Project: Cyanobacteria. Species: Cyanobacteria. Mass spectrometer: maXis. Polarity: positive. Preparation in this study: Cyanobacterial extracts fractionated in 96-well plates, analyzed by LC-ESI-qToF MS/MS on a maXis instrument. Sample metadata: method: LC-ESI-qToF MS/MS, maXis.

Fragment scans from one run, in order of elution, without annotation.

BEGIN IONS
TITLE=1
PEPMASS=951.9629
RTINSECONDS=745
158.963 65
226.952 100
264.264 50
265.957 50
275.117 51
288.290 62
293.128 65
335.142 51
362.924 47
455.771 55
556.872 52
588.301 48
597.574 51
635.882 51
651.413 50
750.596 57
917.671 49
948.585 72
END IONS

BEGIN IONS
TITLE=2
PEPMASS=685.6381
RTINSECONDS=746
158.964 7
226.965 7
265.960 7
271.085 6
294.938 6
324.124 6
336.209 6
430.916 6
447.894 6
453.369 6
495.590 7
497.272 8
520.579 6
548.709 6
616.307 6
619.422 8
681.790 6
683.433 100
END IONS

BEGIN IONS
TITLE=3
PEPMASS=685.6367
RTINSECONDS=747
192.171 8
197.971 7
226.948 16
242.929 8
266.972 7
279.122 8
297.086 7
320.080 7
323.241 8
363.943 7
430.913 8
599.295 10
614.312 7
620.382 7
642.928 7
667.572 7
682.574 7
683.439 100
END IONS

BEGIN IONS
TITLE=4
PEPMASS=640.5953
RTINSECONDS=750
167.021 55
227.164 50
252.872 54
283.261 83
304.987 75
355.377 50
365.972 62
366.955 52
380.272 62
385.114 58
401.937 50
409.263 69
498.904 51
569.310 61
637.406 79
637.460 56
638.599 100
638.707 61
END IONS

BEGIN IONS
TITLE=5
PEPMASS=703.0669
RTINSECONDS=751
135.112 8
159.009 64
160.019 8
201.008 8
216.997 9
227.017 100
228.017 11
301.281 9
363.027 34
431.037 94
432.047 8
499.047 17
564.648 8
567.054 22
637.603 14
672.645 8
700.606 12
703.073 12
END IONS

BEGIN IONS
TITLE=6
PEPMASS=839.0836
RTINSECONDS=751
159.010 12
227.015 100
255.070 9
295.022 10
355.245 9
363.030 32
393.286 9
402.415 9
431.037 40
499.040 20
567.052 28
568.058 11
569.047 11
583.419 38
584.425 15
635.057 13
703.058 41
771.076 9
END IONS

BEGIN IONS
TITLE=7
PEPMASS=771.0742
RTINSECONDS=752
130.026 17
159.007 18
227.017 100
266.040 15
295.027 20
363.029 33
363.187 10
364.029 12
365.036 10
431.037 48
431.099 11
433.052 10
466.697 10
499.043 45
565.054 10
567.052 40
635.059 45
703.069 24
END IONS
